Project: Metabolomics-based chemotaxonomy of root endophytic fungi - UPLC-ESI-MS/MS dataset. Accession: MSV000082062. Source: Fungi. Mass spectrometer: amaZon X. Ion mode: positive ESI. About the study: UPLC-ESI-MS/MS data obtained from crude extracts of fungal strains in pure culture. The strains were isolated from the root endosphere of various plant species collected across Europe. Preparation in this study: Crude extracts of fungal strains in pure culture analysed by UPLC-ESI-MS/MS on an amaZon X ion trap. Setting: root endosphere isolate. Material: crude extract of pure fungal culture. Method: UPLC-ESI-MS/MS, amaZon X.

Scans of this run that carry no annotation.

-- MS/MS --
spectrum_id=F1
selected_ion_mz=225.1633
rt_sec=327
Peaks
mz 105.0257 y 12.33
mz 109.1066 y 12.76
mz 111.0516 y 7.31
mz 113.0974 y 41.92
mz 123.0990 y 4.95
mz 133.0648 y 6.23
mz 137.0288 y 20.10
mz 139.1831 y 10.05
mz 147.0051 y 7.39
mz 149.0757 y 15.91
mz 150.9051 y 9.30
mz 152.0479 y 11.01
mz 165.0691 y 83.84
mz 167.0145 y 17.83
mz 175.0365 y 3.78
mz 179.0939 y 37.92
mz 180.0830 y 3.86
mz 183.1678 y 4.01
mz 193.1469 y 20.85
mz 204.9801 y 14.66
mz 207.0432 y 100.00
mz 208.0736 y 7.07

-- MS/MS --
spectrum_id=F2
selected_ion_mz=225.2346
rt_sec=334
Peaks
mz 100.1355 y 12.05
mz 105.0482 y 15.21
mz 109.0690 y 17.87
mz 111.1194 y 9.23
mz 113.0719 y 23.25
mz 122.9872 y 14.07
mz 137.0156 y 20.03
mz 137.1554 y 10.05
mz 147.1049 y 11.52
mz 150.9734 y 15.34
mz 151.9555 y 12.48
mz 165.0225 y 19.41
mz 165.1940 y 12.38
mz 175.0647 y 16.13
mz 179.0182 y 40.77
mz 181.0703 y 38.77
mz 181.8340 y 10.69
mz 187.1409 y 14.56
mz 191.0076 y 13.73
mz 205.0618 y 100.00
mz 206.1997 y 15.39
mz 207.0746 y 90.19

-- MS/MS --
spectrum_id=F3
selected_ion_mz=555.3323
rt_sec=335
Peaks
mz 217.0397 y 15.75
mz 331.8963 y 14.43
mz 335.2507 y 13.44
mz 346.4281 y 15.09
mz 418.3990 y 18.03
mz 449.2745 y 20.41
mz 468.1424 y 15.89
mz 493.1673 y 21.12
mz 495.1267 y 14.42
mz 503.0894 y 16.09
mz 511.1649 y 100.00
mz 512.2297 y 14.04
mz 518.1341 y 26.56
mz 520.0612 y 14.32
mz 525.5034 y 13.43
mz 534.8666 y 17.86
mz 535.2845 y 17.92
mz 536.2245 y 48.85
mz 537.0765 y 29.13
mz 537.8964 y 21.53
mz 538.1926 y 26.83
mz 538.9221 y 14.43

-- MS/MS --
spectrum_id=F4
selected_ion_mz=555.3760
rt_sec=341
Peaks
mz 276.9730 y 26.03
mz 369.0968 y 31.77
mz 423.2328 y 19.61
mz 434.2103 y 20.93
mz 441.1436 y 19.07
mz 449.2369 y 43.58
mz 467.2248 y 33.35
mz 476.3678 y 24.83
mz 493.1940 y 89.37
mz 506.0525 y 27.35
mz 509.8568 y 25.96
mz 510.3063 y 26.05
mz 511.2299 y 100.00
mz 512.1747 y 40.83
mz 519.8969 y 19.76
mz 520.1433 y 20.26
mz 525.2230 y 24.22
mz 526.0531 y 18.63
mz 536.1586 y 81.65
mz 537.0906 y 81.42
mz 537.9581 y 20.18
mz 539.1985 y 48.13

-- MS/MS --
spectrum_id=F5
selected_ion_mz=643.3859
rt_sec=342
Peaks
mz 345.1433 y 14.03
mz 346.1781 y 19.51
mz 367.0071 y 14.06
mz 373.1597 y 23.60
mz 405.1089 y 13.77
mz 419.3191 y 18.94
mz 449.2740 y 19.04
mz 468.0829 y 14.10
mz 480.9937 y 31.13
mz 537.2476 y 13.23
mz 599.2227 y 85.26
mz 600.2556 y 29.50
mz 606.0533 y 12.64
mz 608.0820 y 14.94
mz 618.0001 y 16.29
mz 623.0483 y 38.18
mz 623.2274 y 25.88
mz 624.1252 y 100.00
mz 624.3546 y 28.01
mz 625.1276 y 32.37
mz 626.1857 y 30.72
mz 641.1190 y 20.64

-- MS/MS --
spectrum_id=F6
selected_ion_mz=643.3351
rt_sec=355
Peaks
mz 287.0215 y 11.34
mz 331.0874 y 12.35
mz 386.1679 y 16.74
mz 387.0590 y 16.91
mz 436.0449 y 11.55
mz 462.1833 y 12.40
mz 472.9739 y 9.93
mz 478.1385 y 12.34
mz 489.1522 y 12.83
mz 493.1842 y 34.65
mz 494.0853 y 13.68
mz 511.1951 y 13.64
mz 578.2408 y 13.63
mz 585.6469 y 10.66
mz 590.2417 y 10.59
mz 599.2827 y 88.09
mz 600.3730 y 24.50
mz 623.2082 y 45.70
mz 624.1697 y 100.00
mz 625.0923 y 60.44
mz 625.9879 y 13.10
mz 641.2994 y 11.18

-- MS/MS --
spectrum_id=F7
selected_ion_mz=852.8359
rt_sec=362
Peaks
mz 380.3626 y 2.65
mz 398.3258 y 23.97
mz 399.3343 y 6.40
mz 560.3367 y 3.52
mz 706.4167 y 100.00
mz 707.3970 y 45.61
mz 708.3661 y 7.28

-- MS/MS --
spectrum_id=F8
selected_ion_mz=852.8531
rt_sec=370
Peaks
mz 366.0838 y 3.18
mz 380.2888 y 5.50
mz 398.2961 y 16.19
mz 399.3056 y 4.94
mz 407.1058 y 3.37
mz 419.1627 y 4.11
mz 560.3987 y 2.96
mz 593.1272 y 3.59
mz 706.4115 y 100.00
mz 707.4182 y 35.47
mz 708.4111 y 5.28
mz 788.2866 y 8.38
mz 797.1378 y 3.01
mz 807.0463 y 3.27
mz 809.1905 y 3.73
mz 815.2488 y 3.95
mz 816.1867 y 3.03
mz 817.4221 y 3.63
mz 832.1966 y 11.44
mz 833.0359 y 3.35
mz 834.1774 y 4.36
mz 835.2340 y 6.02

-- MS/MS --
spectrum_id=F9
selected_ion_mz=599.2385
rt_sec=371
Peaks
mz 287.0580 y 24.71
mz 329.1932 y 19.83
mz 333.1281 y 41.04
mz 334.0811 y 19.71
mz 348.0966 y 19.11
mz 349.1481 y 26.36
mz 404.1934 y 21.51
mz 437.1541 y 24.47
mz 449.1424 y 28.06
mz 467.1896 y 25.23
mz 511.1469 y 27.91
mz 512.2244 y 32.28
mz 537.3104 y 19.64
mz 541.1072 y 23.75
mz 555.2439 y 89.35
mz 556.1810 y 28.60
mz 564.0622 y 25.38
mz 568.0544 y 21.42
mz 579.2803 y 60.92
mz 580.1570 y 100.00
mz 581.1354 y 99.51
mz 583.1628 y 24.17

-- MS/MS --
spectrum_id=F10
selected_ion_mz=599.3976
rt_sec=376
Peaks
mz 286.9972 y 11.53
mz 349.1258 y 15.80
mz 371.4281 y 17.22
mz 437.2223 y 29.56
mz 438.3013 y 13.24
mz 465.4595 y 16.90
mz 493.2675 y 11.69
mz 501.1156 y 14.09
mz 511.2181 y 11.39
mz 512.2635 y 12.60
mz 537.2826 y 32.84
mz 553.2018 y 11.93
mz 555.2264 y 100.00
mz 556.1902 y 20.66
mz 565.2263 y 22.37
mz 580.1865 y 83.40
mz 581.1034 y 56.30
mz 581.3715 y 21.50
mz 582.0811 y 21.22
mz 582.2784 y 30.17
mz 583.2102 y 19.44
mz 589.1472 y 12.55

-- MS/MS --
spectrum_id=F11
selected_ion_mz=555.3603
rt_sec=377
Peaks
mz 247.0035 y 17.33
mz 286.9749 y 14.76
mz 287.9918 y 14.99
mz 303.1328 y 54.74
mz 305.1311 y 48.66
mz 347.1949 y 19.74
mz 372.0525 y 24.72
mz 423.1936 y 36.13
mz 459.1632 y 19.29
mz 467.1729 y 23.69
mz 487.0843 y 15.19
mz 493.1762 y 35.84
mz 511.2339 y 100.00
mz 519.2422 y 57.52
mz 521.2474 y 21.03
mz 524.0352 y 16.46
mz 535.2140 y 74.51
mz 536.2926 y 100.00
mz 536.9422 y 19.87
mz 537.1933 y 55.86
mz 537.9694 y 21.08
mz 538.2784 y 40.19

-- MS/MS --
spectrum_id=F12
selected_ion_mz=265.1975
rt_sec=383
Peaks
mz 135.0467 y 4.66
mz 139.0326 y 12.99
mz 159.1269 y 2.90
mz 175.0452 y 4.61
mz 177.0975 y 4.97
mz 191.0613 y 3.27
mz 203.0850 y 100.00
mz 204.0792 y 8.11
mz 219.0478 y 3.31
mz 247.0429 y 73.34
mz 248.0690 y 5.96
